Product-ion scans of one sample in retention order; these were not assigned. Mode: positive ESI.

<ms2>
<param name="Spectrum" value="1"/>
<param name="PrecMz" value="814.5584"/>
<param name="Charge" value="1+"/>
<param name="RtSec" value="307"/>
<mz>796.578 780.656 746.595 778.627 678.837 797.065 797.670 768.646 532.458 781.854 779.050 757.476 777.379 746.208 710.321 747.082</mz>
<y>999 380 147 110 69 51 49 44 38 35 34 34 31 28 27 24</y>
</ms2>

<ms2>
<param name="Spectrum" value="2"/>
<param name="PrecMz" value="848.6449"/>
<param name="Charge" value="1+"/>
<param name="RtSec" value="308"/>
<mz>831.638 705.458 417.307 800.720 579.450 699.441 727.385 831.134 706.138 399.266 423.384 555.654 461.144 273.321 830.466 787.691 712.832 445.088 576.741 485.018 573.438 782.036 441.132 687.275 599.406 706.653 437.217 489.276 779.783 327.196 809.991 780.889 600.836</mz>
<y>999 679 113 70 58 55 51 50 44 37 36 33 32 32 32 32 31 31 30 29 29 26 25 25 25 24 23 22 21 21 21 20 20</y>
</ms2>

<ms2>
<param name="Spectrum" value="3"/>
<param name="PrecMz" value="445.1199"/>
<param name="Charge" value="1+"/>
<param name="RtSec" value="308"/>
<mz>359.178 358.864 148.923 341.079 429.127 73.011 428.463 428.079 129.030 91.033 316.758 316.198 359.776 256.133 376.838 357.145 220.993 278.170 306.858 120.913 238.951 270.000 82.884 364.233 99.933 387.114 308.886 189.141 165.115 151.962 110.860</mz>
<y>999 989 823 808 730 623 311 276 253 223 171 165 157 139 115 114 103 83 77 74 73 73 72 69 69 62 59 55 52 50 48</y>
</ms2>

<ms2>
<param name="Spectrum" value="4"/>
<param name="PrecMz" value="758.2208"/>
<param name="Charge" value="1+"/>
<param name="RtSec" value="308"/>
<mz>281.032 341.023 503.187 429.017 415.024 355.119 698.803 265.050 690.708 324.991 711.787 615.330 664.991 741.668 719.852 281.718 266.926 689.923 746.488 221.056 226.921 498.942 739.936 299.062 588.809 589.510 296.830 335.248 460.310 621.805 723.628 620.984 573.879 551.283 756.642 712.816</mz>
<y>999 514 427 410 360 130 124 115 106 98 94 88 82 80 76 75 73 67 67 64 62 62 56 55 54 53 52 51 49 48 47 44 43 42 41 41</y>
</ms2>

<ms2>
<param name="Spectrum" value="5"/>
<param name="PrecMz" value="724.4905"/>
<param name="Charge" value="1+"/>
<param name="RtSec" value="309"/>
<mz>184.005 724.500 394.924 125.042 87.066 498.208 657.527 326.954 354.185 392.966 405.171 707.586 421.471 629.704 390.111 496.848 242.894 542.810 497.682 174.992 304.787 447.234 390.743</mz>
<y>999 539 65 63 63 60 58 46 45 45 44 41 38 36 34 32 32 30 28 28 25 25 23</y>
</ms2>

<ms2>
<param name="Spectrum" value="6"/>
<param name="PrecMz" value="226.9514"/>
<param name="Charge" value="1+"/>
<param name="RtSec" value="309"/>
<mz>91.015 84.925 125.965 158.985 121.016 210.132 143.945 107.114 144.885 109.049 111.119 128.077 167.198 102.986 137.155 92.997 139.001</mz>
<y>999 247 226 216 71 67 64 57 53 50 48 44 43 29 22 22 20</y>
</ms2>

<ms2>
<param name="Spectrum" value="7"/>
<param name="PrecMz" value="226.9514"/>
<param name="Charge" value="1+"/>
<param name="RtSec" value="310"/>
<mz>158.948 209.206 90.987 210.215 165.036 167.003 191.092</mz>
<y>999 123 110 53 40 22 21</y>
</ms2>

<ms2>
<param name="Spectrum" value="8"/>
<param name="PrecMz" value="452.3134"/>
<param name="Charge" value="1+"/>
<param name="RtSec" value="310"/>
<mz>265.183 239.196 133.044 227.117 89.073 105.097 316.986 154.867 406.840 294.277 163.153 96.987 221.944 177.213 144.972 310.218 435.245 250.250 270.770 312.223 450.332 196.105 209.169 301.282 266.782 217.231 213.123 340.702 396.452 109.982 221.214 407.443 190.863 164.971 83.046 232.952</mz>
<y>999 910 330 320 315 311 210 196 188 170 151 150 144 139 123 107 98 97 76 75 75 57 54 52 52 48 47 45 44 42 42 41 41 34 32 30</y>
</ms2>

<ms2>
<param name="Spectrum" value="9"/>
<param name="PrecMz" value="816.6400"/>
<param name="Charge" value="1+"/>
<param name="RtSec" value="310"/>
<mz>89.107 799.807 133.165 177.044 183.992 547.294 503.273 341.250 297.275 429.392 355.927 798.879 166.928 133.866 161.950 184.899 112.933 782.496 246.879 544.439 222.193 350.672</mz>
<y>999 662 571 397 344 290 284 186 108 106 101 101 97 93 88 81 81 80 78 76 68 62</y>
</ms2>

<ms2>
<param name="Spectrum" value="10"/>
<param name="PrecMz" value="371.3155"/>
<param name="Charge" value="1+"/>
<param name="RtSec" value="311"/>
<mz>129.073 111.005 147.000 101.001 258.958 268.127 236.222 140.147 227.021 234.741 320.069 85.000 242.146</mz>
<y>999 536 462 151 62 50 48 40 37 37 35 33 24</y>
</ms2>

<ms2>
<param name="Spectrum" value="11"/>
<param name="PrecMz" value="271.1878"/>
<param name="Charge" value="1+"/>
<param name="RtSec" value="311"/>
<mz>135.051 254.084 175.227 111.024 193.199 230.073 203.061 109.012</mz>
<y>999 716 364 354 304 304 277 275</y>
</ms2>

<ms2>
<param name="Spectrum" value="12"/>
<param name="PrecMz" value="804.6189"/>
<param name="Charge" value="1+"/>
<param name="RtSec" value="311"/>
<mz>661.522 177.056 396.856 534.833 327.079 183.968 417.292 541.321 291.305 683.220 741.456 711.500 89.037 508.779 351.105 600.926 492.122 668.837 559.018 560.812 121.041 224.936 461.281 464.855 147.170 474.343 309.101 149.047 370.963 221.011</mz>
<y>999 352 294 252 251 235 220 204 203 196 184 178 172 167 165 161 159 158 156 153 149 146 145 145 135 132 123 108 95 92</y>
</ms2>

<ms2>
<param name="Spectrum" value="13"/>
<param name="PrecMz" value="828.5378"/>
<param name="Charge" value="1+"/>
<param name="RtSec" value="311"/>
<mz>725.475 683.438 643.542 760.726 692.775 672.521 754.563 711.534 685.484 782.720 724.503 712.298 684.434 674.538 770.622 726.621 692.171 683.768 644.521 782.261 645.581 725.086 625.028 671.530 684.079 673.441 634.476 603.632 671.208 556.814 631.235 805.120 770.989 712.661 761.235 710.648</mz>
<y>999 896 281 246 229 187 185 183 135 130 124 123 119 100 99 98 97 96 89 85 80 78 75 72 71 70 63 63 59 58 57 54 52 48 48 43</y>
</ms2>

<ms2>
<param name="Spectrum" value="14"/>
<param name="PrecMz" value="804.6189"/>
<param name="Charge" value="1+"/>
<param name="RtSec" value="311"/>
<mz>787.609 661.482 736.758 668.673 417.366 669.111 758.749 573.391 787.096 786.494 743.480 683.365 335.153 730.463 796.155 461.447 639.445 353.288 745.953 271.087 291.255 485.418 275.162 651.793 737.104 551.097 584.194 289.265 384.911 413.414 645.455 600.692 549.634 743.887</mz>
<y>999 555 180 143 84 68 64 52 47 42 42 41 41 40 37 35 31 31 28 28 28 27 25 24 24 23 23 23 22 22 21 21 21 20</y>
</ms2>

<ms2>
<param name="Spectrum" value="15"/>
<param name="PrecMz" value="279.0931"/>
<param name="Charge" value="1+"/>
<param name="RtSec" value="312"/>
<mz>149.042 218.995 251.074 223.073 167.168 195.076 165.179 87.113 250.758 139.083 221.215 177.859 224.047 207.223 250.110 178.987 147.030 57.006 219.904 204.843</mz>
<y>999 670 549 497 265 263 124 93 92 79 73 72 62 56 55 52 48 48 42 31</y>
</ms2>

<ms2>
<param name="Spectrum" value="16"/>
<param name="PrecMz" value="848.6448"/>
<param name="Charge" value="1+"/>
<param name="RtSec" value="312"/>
<mz>831.721 133.117 225.214 131.145 177.137 269.077 291.270 777.945 289.349 706.522 264.840 705.473 663.468 273.123 222.892 415.295 381.394 283.158 261.084 147.046 561.278 173.146 249.117 115.155 756.627 417.306 340.763</mz>
<y>999 523 471 463 352 274 268 220 214 206 196 187 164 158 152 139 138 132 115 114 109 108 98 95 91 88 52</y>
</ms2>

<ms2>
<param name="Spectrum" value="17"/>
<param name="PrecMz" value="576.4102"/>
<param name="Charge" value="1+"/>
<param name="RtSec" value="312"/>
<mz>559.463 277.268 89.118 447.512 227.038 221.016 486.447 417.307 254.883 488.489 447.871 471.271 186.198 305.017 233.058 192.996</mz>
<y>999 590 342 308 227 195 169 140 119 108 98 97 93 93 91 79</y>
</ms2>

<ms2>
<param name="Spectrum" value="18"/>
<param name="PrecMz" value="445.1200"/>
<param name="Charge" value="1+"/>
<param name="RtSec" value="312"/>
<mz>358.974 429.062 340.976 359.286 73.030 148.908 324.944 428.246 91.028 270.079 301.185 316.230 362.914 129.108 230.920 166.959 359.799 133.082 339.044 314.996 145.141 363.302 358.285 365.302 147.066 253.081 253.915 227.975 371.125 315.813 71.050 209.005</mz>
<y>999 925 919 485 418 312 224 180 134 118 108 87 72 67 66 66 62 62 60 58 51 48 48 47 45 45 43 41 38 38 28 28</y>
</ms2>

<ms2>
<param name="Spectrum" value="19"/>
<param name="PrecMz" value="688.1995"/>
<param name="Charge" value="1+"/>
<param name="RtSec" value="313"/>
<mz>467.046 467.400 414.865 359.073 516.462 563.123 397.236 566.380 357.004 623.680 468.316 653.442 257.254 354.964 213.149 467.717 221.220 548.779 175.092 400.927 463.467 348.874 359.967 584.059 589.817</mz>
<y>999 330 151 98 88 85 83 76 56 56 56 56 52 52 52 48 47 47 46 39 38 35 35 34 30</y>
</ms2>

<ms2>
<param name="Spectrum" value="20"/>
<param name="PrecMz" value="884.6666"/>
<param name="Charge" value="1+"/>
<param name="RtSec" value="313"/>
<mz>227.206 288.761 269.960 340.880 458.356 116.970 545.361</mz>
<y>999 107 63 51 48 43 37</y>
</ms2>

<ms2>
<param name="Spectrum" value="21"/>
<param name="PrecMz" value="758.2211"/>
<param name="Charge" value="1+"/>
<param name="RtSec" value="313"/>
<mz>280.901 503.109 429.039 341.143 741.452 689.862 573.615 299.025 340.810 415.016 621.583 413.372 503.773 632.772 321.042 355.041 498.931 249.064 507.437 622.158 571.469 324.985 711.828 588.461 298.345 527.257 371.209 622.670 738.155 264.929 689.273 553.626 740.492 570.377 282.133 734.473</mz>
<y>999 521 419 272 267 266 245 169 159 128 103 95 79 79 79 77 76 75 75 73 71 70 69 62 51 51 48 46 46 43 42 40 39 38 37 36</y>
</ms2>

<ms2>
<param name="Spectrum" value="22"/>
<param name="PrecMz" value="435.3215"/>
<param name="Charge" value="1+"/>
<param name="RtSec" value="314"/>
<mz>149.043 419.400 167.024 71.029 195.094 133.080 89.095 279.136 391.341 278.218 177.100 121.020 315.228 113.149 294.167 81.047 322.707 248.297 331.240 164.845 144.980 254.935 107.138</mz>
<y>999 562 499 243 240 145 138 135 112 78 76 50 49 36 35 30 29 28 24 23 21 21 20</y>
</ms2>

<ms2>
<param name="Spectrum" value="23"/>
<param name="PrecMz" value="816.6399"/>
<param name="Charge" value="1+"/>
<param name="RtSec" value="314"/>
<mz>89.090 133.070 183.967 799.568 177.196 117.102 341.412 353.154 667.527 220.951 689.447 459.242 422.801 755.339 253.310 218.924 674.756 155.150 649.791 800.259 286.298 380.935 425.287 169.178 801.177 547.142 460.927 111.047 800.863 175.069 535.784</mz>
<y>999 750 424 419 407 212 164 132 77 77 64 54 52 51 51 51 50 49 49 48 48 44 40 39 37 31 31 30 29 29 26</y>
</ms2>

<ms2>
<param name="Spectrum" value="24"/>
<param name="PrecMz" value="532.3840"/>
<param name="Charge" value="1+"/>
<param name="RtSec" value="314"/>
<mz>403.264 515.437 277.302 133.089 233.023 89.048 120.974 404.000 177.115 131.096 331.877 283.266 471.483 164.928 315.020 197.120 103.006 381.011 81.044 516.108 148.984 401.459</mz>
<y>999 672 474 446 317 283 189 154 139 137 121 108 101 97 92 75 74 68 60 58 49 47</y>
</ms2>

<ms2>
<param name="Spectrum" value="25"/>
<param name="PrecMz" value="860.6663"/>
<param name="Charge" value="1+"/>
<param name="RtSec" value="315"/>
<mz>843.724 792.763 724.668 800.582 799.619 840.550 755.362 801.523 809.073 385.179 844.130 786.599 816.804 323.122 656.685 534.869 341.290 588.639 533.632 807.422 572.679 734.562 591.567 724.352 824.367 623.530 420.869 725.076 485.257 592.152 677.043 611.126 843.262 726.306 827.186 267.121</mz>
<y>999 219 202 148 130 121 112 109 96 93 87 81 79 76 70 65 65 58 57 55 53 53 51 48 48 47 46 44 43 42 41 41 39 39 38 35</y>
</ms2>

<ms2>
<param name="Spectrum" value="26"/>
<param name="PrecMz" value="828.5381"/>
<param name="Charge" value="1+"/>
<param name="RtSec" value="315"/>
<mz>725.578 685.575 672.503 643.516 683.419 645.514 760.839 782.562 692.681 724.430 624.878 726.541 725.193 753.522 674.464 754.456 712.494 561.247 682.419 686.375 630.410 488.789 574.741 770.588 673.187 438.224 631.502 672.025 643.903 752.779 559.626 742.383 556.752 671.292 508.422 702.603</mz>
<y>999 621 349 345 336 249 171 146 128 122 119 113 95 88 87 79 74 72 72 68 63 59 57 53 52 51 51 48 47 46 45 43 39 38 35 34</y>
</ms2>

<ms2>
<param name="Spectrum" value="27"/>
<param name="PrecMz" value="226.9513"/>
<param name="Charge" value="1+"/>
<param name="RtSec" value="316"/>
<mz>90.993 84.971 126.010 158.800 149.141 209.106 144.852 191.069 182.203 210.157 95.070 114.021 170.915 147.028 100.011 173.069 123.072 153.015 109.116 87.017</mz>
<y>999 352 320 129 98 90 70 53 53 45 45 44 43 32 32 25 24 23 23 21</y>
</ms2>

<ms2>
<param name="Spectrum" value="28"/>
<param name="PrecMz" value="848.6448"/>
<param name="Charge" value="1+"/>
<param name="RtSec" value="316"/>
<mz>132.966 831.625 282.801 457.082 265.194 304.794 355.060 355.713 211.205 573.255 832.345 149.016 428.879 830.844 655.452 443.235 492.694 706.214 104.989 328.215 415.752 461.524 487.226 705.330 579.455 253.214</mz>
<y>999 918 485 455 410 353 326 307 258 250 250 239 239 237 230 229 209 203 202 193 189 188 187 177 175 172</y>
</ms2>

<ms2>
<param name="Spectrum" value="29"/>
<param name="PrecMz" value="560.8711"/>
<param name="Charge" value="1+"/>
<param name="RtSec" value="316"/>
<mz>289.063 502.770 220.967 356.965 269.288 468.668 90.966 508.234 335.042 298.725 122.988 86.967 88.868 99.010</mz>
<y>999 290 216 215 192 180 140 128 105 105 96 87 79 75</y>
</ms2>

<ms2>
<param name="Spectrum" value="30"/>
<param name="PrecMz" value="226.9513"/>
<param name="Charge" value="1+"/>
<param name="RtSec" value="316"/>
<mz>90.976 158.964 125.986 147.108 143.997 147.115 84.960 147.101 147.121 83.961 109.021 140.079 76.982 198.086 67.927</mz>
<y>999 227 158 129 100 86 76 71 43 41 38 35 35 34 32</y>
</ms2>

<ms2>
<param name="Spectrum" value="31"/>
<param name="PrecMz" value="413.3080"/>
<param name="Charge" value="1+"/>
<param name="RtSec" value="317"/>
<mz>301.122 188.971 170.946 413.306 302.122</mz>
<y>999 568 305 243 94</y>
</ms2>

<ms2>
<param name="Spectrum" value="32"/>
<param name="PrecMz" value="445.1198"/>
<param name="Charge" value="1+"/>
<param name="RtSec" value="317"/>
<mz>358.966 341.055 429.034 358.393 73.044 148.833 316.000 91.050 429.348 222.902 166.901 325.210 359.801 340.660 428.406 355.010 149.159 301.351 288.230 359.387 147.090 360.293 363.035 328.895 317.349 295.174 308.776 227.131</mz>
<y>999 725 578 409 277 245 228 170 138 134 118 110 99 96 87 81 75 73 70 65 63 60 54 54 54 35 35 34</y>
</ms2>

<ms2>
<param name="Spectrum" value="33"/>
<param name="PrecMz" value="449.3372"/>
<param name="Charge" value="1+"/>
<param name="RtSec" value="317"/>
<mz>433.371 149.075 391.380 288.990 87.098 195.216 345.666 405.675 396.289 240.261 166.916 390.891 362.892 382.010 123.124 433.858 88.914 279.004 74.063 355.377 244.982 432.123 415.799 315.189 354.138</mz>
<y>999 674 470 330 302 270 227 203 174 172 169 149 147 145 141 130 123 121 110 107 100 94 91 88 69</y>
</ms2>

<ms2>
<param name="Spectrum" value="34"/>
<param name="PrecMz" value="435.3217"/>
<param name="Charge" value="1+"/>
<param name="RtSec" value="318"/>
<mz>149.039 167.084 71.090 279.140 419.342 195.094 89.074 391.428 133.017 85.056</mz>
<y>999 301 242 107 90 54 44 43 35 29</y>
</ms2>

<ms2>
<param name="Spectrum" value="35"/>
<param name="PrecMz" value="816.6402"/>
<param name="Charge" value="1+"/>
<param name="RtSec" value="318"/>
<mz>89.012 184.075 799.809 97.101 132.963 177.136 385.126 689.201 799.216 782.440 227.125 268.964 397.457 111.070 476.572 272.980 237.271 155.135 265.170 350.414 711.484</mz>
<y>999 472 389 251 228 181 116 96 88 82 77 70 63 62 60 51 50 42 39 39 30</y>
</ms2>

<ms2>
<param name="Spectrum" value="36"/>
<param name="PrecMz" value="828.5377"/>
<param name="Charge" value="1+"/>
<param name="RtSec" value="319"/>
<mz>685.577 725.617 683.566 782.620 645.419 643.482 760.856 672.431 671.521 724.583 684.467 673.530 692.982 754.529 712.506 561.350 682.402 674.520 714.504 574.366 770.434 685.212 726.811 672.953 556.697 712.171 628.463 683.225 821.601 559.418 644.374 630.461 726.460 724.998 631.383 588.152</mz>
<y>999 768 563 352 334 258 174 173 156 148 122 121 106 93 88 84 80 75 75 71 68 61 57 56 52 43 42 41 41 40 39 39 37 37 36 35</y>
</ms2>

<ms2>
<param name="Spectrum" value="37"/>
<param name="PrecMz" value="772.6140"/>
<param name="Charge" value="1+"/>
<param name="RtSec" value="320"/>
<mz>89.077 755.563 133.124 589.432 177.120 503.266 184.095 385.317 117.076 147.007 755.919 713.438 756.340 381.130 135.138 500.954 522.983 486.764 459.382 120.938 712.939 603.510 504.253 87.001 500.530 346.861 165.016 111.145</mz>
<y>999 800 778 598 509 269 214 208 198 193 185 183 150 143 124 124 119 106 96 86 85 83 81 73 66 64 61 46</y>
</ms2>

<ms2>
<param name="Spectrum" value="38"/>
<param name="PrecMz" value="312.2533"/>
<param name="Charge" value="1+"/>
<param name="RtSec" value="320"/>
<mz>183.036 121.021 88.986 294.917 95.086 117.134 255.188 249.295 221.816 195.246</mz>
<y>999 211 193 153 147 106 104 91 83 54</y>
</ms2>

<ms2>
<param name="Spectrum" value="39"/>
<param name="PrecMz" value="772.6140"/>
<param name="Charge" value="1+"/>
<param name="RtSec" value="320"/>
<mz>755.645 713.465 589.454 341.342 503.335 385.255 589.928 756.666 754.479 636.660 667.523 711.461 649.536 726.726 704.580 623.661</mz>
<y>999 344 130 73 69 61 44 41 39 35 29 28 28 26 25 24</y>
</ms2>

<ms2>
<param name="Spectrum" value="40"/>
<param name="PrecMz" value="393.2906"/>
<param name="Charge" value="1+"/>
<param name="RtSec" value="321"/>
<mz>195.223 150.039 150.945 377.279 148.980 89.010 71.031 282.050 74.066 152.090 133.165 265.877 167.997 237.062 132.854 85.074 259.035 145.136 283.884 128.959</mz>
<y>999 873 845 610 421 413 217 213 205 191 177 163 143 109 90 82 82 81 77 60</y>
</ms2>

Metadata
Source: Komagataella phaffii
Acquired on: Orbitrap ID-X
Material: yeast cells
Method: reverse phase, positive mode, MSn (MS3) on Orbitrap ID-X
Project: Komagataella phaffii lipids RP IDX
